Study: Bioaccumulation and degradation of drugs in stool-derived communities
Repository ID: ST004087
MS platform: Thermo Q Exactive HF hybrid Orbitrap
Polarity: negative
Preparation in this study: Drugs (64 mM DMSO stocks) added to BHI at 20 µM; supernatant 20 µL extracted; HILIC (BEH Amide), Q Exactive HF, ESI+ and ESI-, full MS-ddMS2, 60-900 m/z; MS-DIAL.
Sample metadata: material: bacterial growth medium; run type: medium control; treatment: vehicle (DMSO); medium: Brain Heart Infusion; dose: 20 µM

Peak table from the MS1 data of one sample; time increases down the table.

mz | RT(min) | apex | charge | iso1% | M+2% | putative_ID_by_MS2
336.130 | 0.97 | 4.5e6 | 1 | 17 | - |
89.023 | 0.97 | 4.3e8 | - | - | - |
117.041 | 0.97 | 1.1e7 | 1 | 4 | - |
116.035 | 0.98 | 3.8e6 | 1 | 15 | - |
176.038 | 0.99 | 2.1e6 | - | - | - |
73.029 | 0.99 | 2.0e7 | 1 | 4 | - |
99.008 | 0.99 | 1.3e7 | 1 | 5 | - | C4H3O3-
130.087 | 0.99 | 8.0e6 | 1 | 9 | - |
257.028 | 0.99 | 3.0e6 | 1 | 12 | - |
117.018 | 1.00 | 6.8e8 | 1 | 5 | 1 | C4H5O4-
173.093 | 1.00 | 4.5e6 | 1 | 10 | - | C7H13N2O3-
288.965 | 1.00 | 2.2e6 | - | - | - |
291.120 | 1.01 | 2.6e6 | 1 | 23 | - |
99.008 | 1.01 | 1.2e7 | 1 | 6 | - | C4H3O3-
112.985 | 1.02 | 1.5e7 | - | - | - |
130.087 | 1.02 | 7.8e6 | - | - | - |
118.022 | 1.03 | 2.7e7 | 1 | 2 | - |
117.017 | 1.03 | 7.0e6 | - | - | - | C4H5O4-
117.011 | 1.03 | 1.8e6 | - | - | - |
122.024 | 1.05 | 6.5e6 | 1 | 6 | - |
73.029 | 1.06 | 7.3e6 | - | - | - |
275.104 | 1.06 | 3.4e6 | 1 | 17 | - | C14H15N2O4-
238.021 | 1.06 | 1.7e6 | 1 | 11 | - | C7H12NO4S2-
89.024 | 1.06 | 5.8e7 | - | - | - |
133.050 | 1.06 | 2.5e6 | 1 | 8 | - |
451.184 | 1.08 | 3.9e6 | 1 | 23 | - | C20H27N4O8-
225.088 | 1.08 | 6.8e7 | 1 | 10 | 1 | C10H13N2O4-
73.029 | 1.08 | 4.1e6 | - | - | - |
328.188 | 1.09 | 2.8e6 | 1 | 20 | - | C15H26N3O5-
485.171 | 1.09 | 2.0e6 | 1 | 28 | 5 |
259.076 | 1.10 | 1.3e7 | 1 | 11 | 4 | C10H15N2O4S-
453.200 | 1.11 | 2.7e6 | 1 | 24 | - |
89.024 | 1.12 | 3.9e7 | - | - | - |
227.104 | 1.12 | 3.6e7 | 1 | 11 | 1 |
130.087 | 1.13 | 2.3e6 | - | - | - |
212.056 | 1.14 | 2.2e6 | 1 | 13 | - | C9H10NO5-
188.056 | 1.14 | 2.0e6 | - | - | - | C7H10NO5-
103.003 | 1.14 | 1.9e6 | - | - | - |
103.003 | 1.17 | 2.2e6 | - | - | - |
291.099 | 1.19 | 2.8e6 | 1 | 20 | - |
